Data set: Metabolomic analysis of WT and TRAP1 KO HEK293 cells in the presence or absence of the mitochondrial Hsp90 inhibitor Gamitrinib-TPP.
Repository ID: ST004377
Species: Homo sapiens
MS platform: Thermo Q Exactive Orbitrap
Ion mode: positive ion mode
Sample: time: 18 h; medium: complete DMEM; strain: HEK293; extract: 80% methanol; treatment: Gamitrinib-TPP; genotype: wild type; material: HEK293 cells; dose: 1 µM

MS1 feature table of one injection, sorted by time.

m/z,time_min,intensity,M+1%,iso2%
639.122,11.32,2.2e4,-,-
141.102,11.32,1.9e4,-,-
222.005,11.32,1.8e4,-,-
675.110,11.34,4.3e4,-,-
313.114,11.34,4.2e4,-,-
408.050,11.34,3.9e4,-,-
204.087,11.34,3.6e4,-,-
164.136,11.34,3.0e4,-,-
194.033,11.34,2.5e4,-,-
154.086,11.34,2.4e4,-,-
84.044,11.36,1.7e5,-,-
681.121,11.36,9.8e4,-,-
138.055,11.36,4.6e4,-,-
271.067,11.36,4.0e4,-,-
207.088,11.36,4.0e4,-,-
128.954,11.36,3.8e4,-,-
260.135,11.36,2.7e4,-,-
264.107,11.36,2.5e4,-,-
70.793,11.36,2.4e4,-,-
391.284,11.38,1.2e5,-,-
345.084,11.38,1.0e5,-,-
177.033,11.38,9.3e4,-,-
368.029,11.38,9.1e4,-,-
199.180,11.38,7.5e4,-,-
333.070,11.38,6.7e4,-,-
343.124,11.38,5.5e4,-,-
137.071,11.38,4.9e4,-,-
289.048,11.38,4.8e4,-,-
330.056,11.38,4.8e4,-,-
329.193,11.38,4.5e4,-,-
541.160,11.38,3.8e4,-,-
443.140,11.38,3.6e4,-,-
419.188,11.38,3.6e4,-,-
241.130,11.38,3.6e4,-,-
218.150,11.38,3.6e4,-,-
477.141,11.38,3.5e4,-,-
573.105,11.38,3.5e4,-,-
451.239,11.38,3.1e4,-,-
164.107,11.38,2.7e4,-,-
390.081,11.38,2.6e4,-,-
323.101,11.40,1.9e5,-,-
386.068,11.40,1.1e5,-,-
653.126,11.40,7.9e4,-,-
360.150,11.40,7.3e4,-,-
966.220,11.40,6.7e4,-,-
391.182,11.40,5.1e4,-,-
322.070,11.40,4.6e4,-,-
304.059,11.40,4.2e4,-,-
274.103,11.40,4.1e4,-,-
97.076,11.40,4.0e4,-,-
312.092,11.40,3.9e4,-,-
198.168,11.40,3.7e4,-,-
339.097,11.40,3.7e4,-,-
173.092,11.40,3.4e4,-,-
76.076,11.40,2.9e4,-,-
154.061,11.40,2.9e4,-,-
630.186,11.40,2.6e4,-,-
76.021,11.42,1.6e5,-,-
162.022,11.42,1.4e5,-,-
639.153,11.42,1.2e5,-,-
340.081,11.42,1.0e5,-,-
155.118,11.42,8.9e4,-,-
321.122,11.42,8.7e4,-,-
146.980,11.42,6.9e4,-,-
76.020,11.42,5.8e4,-,-
618.174,11.42,4.8e4,-,-
172.116,11.42,3.9e4,-,-
105.822,11.42,3.7e4,-,-
205.082,11.42,3.4e4,-,-
77.021,11.44,1.6e5,-,-
798.240,11.44,9.4e4,-,-
245.059,11.44,9.2e4,-,-
944.239,11.44,6.3e4,-,-
515.134,11.44,4.5e4,-,-
843.205,11.44,4.0e4,-,-
218.113,11.44,3.9e4,-,-
157.097,11.44,3.5e4,-,-
519.179,11.46,1.7e5,23,-
529.113,11.46,8.7e4,-,-
922.258,11.46,6.9e4,-,-
98.984,11.46,5.5e4,-,-
142.032,11.46,5.5e4,-,-
162.017,11.46,1.9e4,-,-
617.172,11.48,1.8e5,-,-
202.180,11.48,1.5e5,-,-
820.222,11.48,1.1e5,-,-
395.161,11.48,9.3e4,-,-
195.123,11.48,6.9e4,-,-
180.052,11.48,5.6e4,-,-
184.055,11.48,4.9e4,-,-
613.159,11.48,4.6e4,-,-
428.179,11.50,2.0e5,-,-
427.106,11.50,1.1e5,-,-
463.126,11.50,1.0e5,-,-
272.171,11.50,9.0e4,-,-
151.097,11.50,8.1e4,-,-
842.202,11.50,6.7e4,-,-
347.156,11.50,6.7e4,-,-
433.204,11.50,5.7e4,-,-
184.050,11.50,5.7e4,-,-
551.123,11.50,5.4e4,-,-
389.122,11.50,2.6e4,-,-
311.098,11.52,1.1e5,-,-
291.065,11.52,1.1e5,-,-
258.110,11.52,9.5e4,-,-
477.114,11.52,6.2e4,-,-
536.165,11.52,5.0e4,-,-
184.084,11.54,2.5e5,-,-
339.108,11.54,2.2e5,-,-
125.000,11.54,1.9e5,-,-
535.121,11.54,1.7e5,-,-
618.143,11.54,6.1e4,-,-
148.033,11.55,1.3e5,-,-
175.071,11.55,7.9e4,-,-
103.062,11.55,7.0e4,-,-
639.122,11.57,1.7e5,-,-
194.118,11.57,1.3e5,-,-
490.176,11.57,1.1e5,-,-
492.126,11.57,7.1e4,-,-
336.140,11.57,2.8e4,-,-
73.028,11.57,2.4e4,-,-
166.026,11.59,1.2e5,-,-
116.107,11.59,7.5e4,-,-
365.105,11.61,2.7e5,-,-
353.108,11.61,2.7e5,-,-
131.047,11.61,2.1e5,-,-
264.047,11.61,1.6e5,-,-
263.049,11.61,1.4e5,-,-
194.085,11.61,1.4e5,-,-
250.093,11.61,1.1e5,-,-
359.148,11.61,1.1e5,-,-
185.165,11.61,1.1e5,-,-
230.051,11.61,8.0e4,-,-
249.108,11.61,3.0e4,-,-
74.023,11.61,2.9e4,-,-
85.052,11.61,2.8e4,-,-
226.037,11.63,2.2e5,-,-
189.087,11.63,2.0e5,-,-
333.060,11.63,9.5e4,-,-
322.017,11.63,8.7e4,-,-
401.139,11.63,8.6e4,-,-
233.051,11.63,4.2e4,-,-
298.096,11.63,3.8e4,-,-
276.119,11.65,1.7e5,-,-
479.092,11.65,1.2e5,-,-
457.110,11.65,1.0e5,-,-
158.096,11.65,8.1e4,-,-
188.176,11.65,4.1e4,-,-
206.048,11.65,3.9e4,-,-
268.060,11.65,3.9e4,-,-
661.104,11.65,3.5e4,-,-
640.124,11.65,3.3e4,-,-
92.011,11.65,2.1e4,-,-
722.195,11.67,1.5e5,17,-
575.142,11.67,1.3e5,-,-
405.198,11.67,1.2e5,-,-
252.054,11.67,1.2e5,-,-
75.031,11.67,1.0e5,-,-
252.083,11.67,7.6e4,-,-
494.125,11.67,7.3e4,-,-
312.061,11.67,6.9e4,-,-
464.136,11.67,6.8e4,-,-
136.112,11.67,6.6e4,-,-
124.039,11.67,6.0e4,-,-
318.085,11.67,3.4e4,-,-
148.074,11.69,2.2e5,-,-
597.124,11.69,1.8e5,30,-
619.106,11.69,1.4e5,-,-
305.101,11.69,1.2e5,-,-
348.012,11.69,1.0e5,-,-
85.028,11.69,9.6e4,-,-
172.169,11.69,8.7e4,-,-
515.161,11.69,7.4e4,-,-
342.024,11.69,3.4e4,-,-
244.165,11.69,2.7e4,-,-
515.105,11.71,1.8e5,-,-
326.030,11.71,1.4e5,-,-
148.042,11.71,1.3e5,-,-
370.004,11.71,1.3e5,-,-
312.052,11.71,1.1e5,-,-
99.055,11.71,9.2e4,-,-
125.090,11.71,8.8e4,-,-
480.114,11.71,7.1e4,-,-
156.138,11.71,6.8e4,-,-
198.209,11.71,6.7e4,-,-
138.091,11.71,6.6e4,-,-
127.050,11.71,2.5e4,-,-
311.060,11.73,2.0e5,-,-
317.083,11.73,1.9e5,-,-
284.032,11.73,1.9e5,-,-
641.088,11.73,1.2e5,-,-
339.065,11.73,1.1e5,-,-
414.030,11.73,6.8e4,-,-
142.123,11.73,6.5e4,-,-
373.322,11.73,5.0e4,-,-
495.075,11.73,4.9e4,-,-
262.151,11.73,4.8e4,-,-
126.128,11.73,4.6e4,-,-
375.090,11.75,1.4e5,-,-
501.073,11.75,1.2e5,-,-
178.024,11.75,8.6e4,-,-
383.041,11.75,7.4e4,-,-
373.065,11.75,6.1e4,-,-
201.087,11.75,5.2e4,-,-
126.078,11.75,5.0e4,-,-
269.074,11.75,4.8e4,-,-
339.077,11.77,1.8e5,-,-
207.998,11.77,1.3e5,-,-
186.016,11.77,1.1e5,-,-
136.076,11.77,1.0e5,-,-
184.058,11.77,7.9e4,-,-
108.081,11.77,7.3e4,-,-
155.118,11.77,7.0e4,-,-
186.034,11.77,5.1e4,-,-
94.065,11.77,5.1e4,-,-
98.060,11.77,4.7e4,-,-
323.181,11.77,4.4e4,-,-
274.068,11.77,4.2e4,-,-
289.162,11.77,3.5e4,-,-
304.114,11.79,7.7e4,-,-
493.164,11.79,4.7e4,-,-
471.182,11.79,4.1e4,-,-
397.072,11.79,3.8e4,-,-
185.092,11.79,3.4e4,-,-
536.165,11.79,3.3e4,-,-
143.082,11.79,3.2e4,-,-
154.086,11.79,3.0e4,-,-
353.058,11.79,2.9e4,-,-
387.094,11.79,2.7e4,-,-
261.077,11.79,1.6e4,-,-
293.084,11.81,9.6e4,-,-
347.167,11.81,5.9e4,-,-
157.134,11.81,3.5e4,-,-
170.092,11.81,3.2e4,-,-
277.103,11.81,3.1e4,-,-
206.040,11.81,2.5e4,-,-
134.081,11.81,2.3e4,-,-
256.175,11.81,2.3e4,-,-
214.006,11.83,8.3e4,-,-
195.123,11.83,5.3e4,-,-
242.063,11.83,4.4e4,-,-
140.002,11.83,3.2e4,-,-
164.128,11.83,3.0e4,-,-
72.081,11.83,2.9e4,-,-
275.171,11.83,2.9e4,-,-
304.175,11.83,2.7e4,-,-
154.061,11.83,2.5e4,-,-
307.026,11.83,2.4e4,-,-
325.062,11.83,2.4e4,-,-
159.065,11.83,2.1e4,-,-
174.087,11.83,1.9e4,-,-
127.112,11.83,1.7e4,-,-
346.020,11.83,1.6e4,-,-
768.122,11.85,9.2e4,31,-
331.045,11.85,2.4e4,-,-
189.135,11.85,2.0e4,-,-
159.168,11.85,2.0e4,-,-
103.131,11.85,2.0e4,-,-
252.033,11.85,1.9e4,-,-
111.067,11.85,1.9e4,-,-
128.082,11.85,1.6e4,-,-
169.058,11.87,2.7e5,-,-
250.051,11.87,1.4e5,-,-
88.039,11.87,8.8e4,-,-
347.043,11.87,7.8e4,-,-
299.085,11.87,6.2e4,-,-
193.983,11.87,5.3e4,-,-
350.093,11.87,4.4e4,-,-
361.074,11.87,4.2e4,-,-
185.032,11.87,4.2e4,-,-
138.066,11.87,4.0e4,-,-
157.061,11.87,3.8e4,-,-
406.985,11.87,3.8e4,-,-
133.105,11.87,3.6e4,-,-
369.025,11.87,2.9e4,-,-
149.081,11.87,2.7e4,-,-
489.115,11.87,2.7e4,-,-
304.017,11.87,2.1e4,-,-
100.051,11.87,2.0e4,-,-
252.144,11.87,1.8e4,-,-
326.096,11.89,1.2e5,-,-
329.008,11.89,7.4e4,-,-
394.104,11.89,3.7e4,-,-
116.034,11.89,3.6e4,-,-
790.103,11.89,2.6e4,-,-
347.121,11.89,2.4e4,-,-
342.070,11.89,2.2e4,-,-
328.125,11.89,2.2e4,-,-
328.012,11.89,2.2e4,-,-
472.081,11.89,1.8e4,-,-
318.048,11.89,1.6e4,-,-
291.155,11.91,6.5e4,-,-
256.062,11.91,3.1e4,-,-
336.077,11.91,3.0e4,-,-
261.155,11.91,2.6e4,-,-
156.027,11.91,1.7e4,-,-
199.991,11.93,4.2e4,-,-
395.119,11.93,3.5e4,-,-
385.003,11.93,3.2e4,-,-
177.062,11.93,3.2e4,-,-
215.018,11.93,2.6e4,-,-
212.022,11.93,1.8e4,-,-
319.133,11.93,1.5e4,-,-
199.044,11.96,1.8e5,-,-
233.077,11.96,1.6e5,-,-
331.147,11.96,1.5e5,13,-
271.033,11.96,6.2e4,-,-
156.964,11.96,5.0e4,-,-
310.096,11.96,4.0e4,-,-
297.035,11.96,3.8e4,-,-
141.066,11.96,3.0e4,-,-
413.083,11.96,2.2e4,-,-
129.127,11.96,1.7e4,-,-
204.123,11.96,1.6e4,-,-
190.071,11.98,2.5e5,8,-
249.108,11.98,1.5e5,-,-
234.035,11.98,1.1e5,-,-
235.080,11.98,4.1e4,-,-
250.009,11.98,2.2e4,-,-
264.091,11.98,2.2e4,-,-
186.185,11.98,2.1e4,-,-
218.114,11.98,2.0e4,-,-
96.064,11.98,1.7e4,-,-
116.143,11.98,1.7e4,-,-
156.071,11.98,1.7e4,-,-
178.946,11.98,1.7e4,-,-
370.051,11.98,1.5e4,-,-
275.052,12.00,1.3e5,-,-
219.098,12.00,1.2e5,-,-
391.102,12.00,5.2e4,-,-
241.079,12.00,4.4e4,-,-
271.090,12.00,4.2e4,-,-
301.043,12.00,3.8e4,-,-
319.016,12.00,3.0e4,-,-
230.025,12.00,2.4e4,-,-
515.162,12.00,2.2e4,-,-
133.097,12.00,2.0e4,-,-
218.125,12.00,1.8e4,-,-
414.086,12.00,1.7e4,-,-
390.105,12.00,1.6e4,-,-
285.069,12.02,2.6e5,11,-
164.055,12.02,1.1e5,-,-
253.079,12.02,2.1e4,-,-
197.990,12.02,1.9e4,-,-
136.022,12.02,1.5e4,-,-
263.087,12.04,1.3e5,-,-
263.061,12.04,1.3e5,12,15
147.113,12.04,5.5e4,-,-
229.030,12.04,3.0e4,-,-
147.169,12.04,2.6e4,-,-
508.101,12.04,2.4e4,-,-
209.069,12.04,2.4e4,-,-
198.097,12.04,1.6e4,-,-
348.069,12.06,1.3e5,10,-
175.119,12.06,5.7e4,-,-
324.045,12.06,5.4e4,-,-
219.027,12.06,4.5e4,-,-
514.109,12.06,4.4e4,-,-
281.030,12.06,4.1e4,-,-
320.065,12.06,4.1e4,-,-
79.990,12.06,3.4e4,-,-
236.073,12.06,2.7e4,-,-
129.139,12.06,2.4e4,-,-
146.092,12.06,1.9e4,-,-
271.104,12.08,2.6e5,11,-
204.087,12.08,1.1e5,-,-
383.116,12.08,8.3e4,-,-
393.297,12.08,8.2e4,25,-
193.095,12.08,7.7e4,-,-
274.092,12.08,6.1e4,-,-
80.948,12.08,5.0e4,-,-
290.085,12.08,3.5e4,-,-
304.088,12.08,2.8e4,-,-
242.284,12.08,2.5e4,-,-
224.088,12.08,2.4e4,-,-
403.014,12.08,2.3e4,-,-
156.070,12.08,2.2e4,-,-
346.028,12.08,1.8e4,-,-
251.031,12.08,1.7e4,-,-
171.138,12.08,1.6e4,-,-
354.077,12.10,1.1e5,-,-
204.134,12.10,3.4e4,-,-
146.019,12.10,2.9e4,-,-
424.996,12.10,2.2e4,-,-
82.945,12.10,2.0e4,-,-
143.107,12.10,1.7e4,-,-
436.068,12.10,1.7e4,-,-
199.169,12.10,1.5e4,-,-
120.056,12.12,3.3e4,-,-
285.043,12.12,3.1e4,-,-
376.059,12.12,1.6e4,-,-
178.059,12.14,2.6e4,-,-
452.881,12.14,1.8e4,-,-
220.925,12.14,1.8e4,-,-
128.954,12.17,2.4e5,-,-
260.053,12.17,7.5e4,-,-
142.948,12.17,5.7e4,-,-
144.928,12.17,5.2e4,-,-
222.005,12.17,3.4e4,-,-
164.930,12.17,3.1e4,-,-
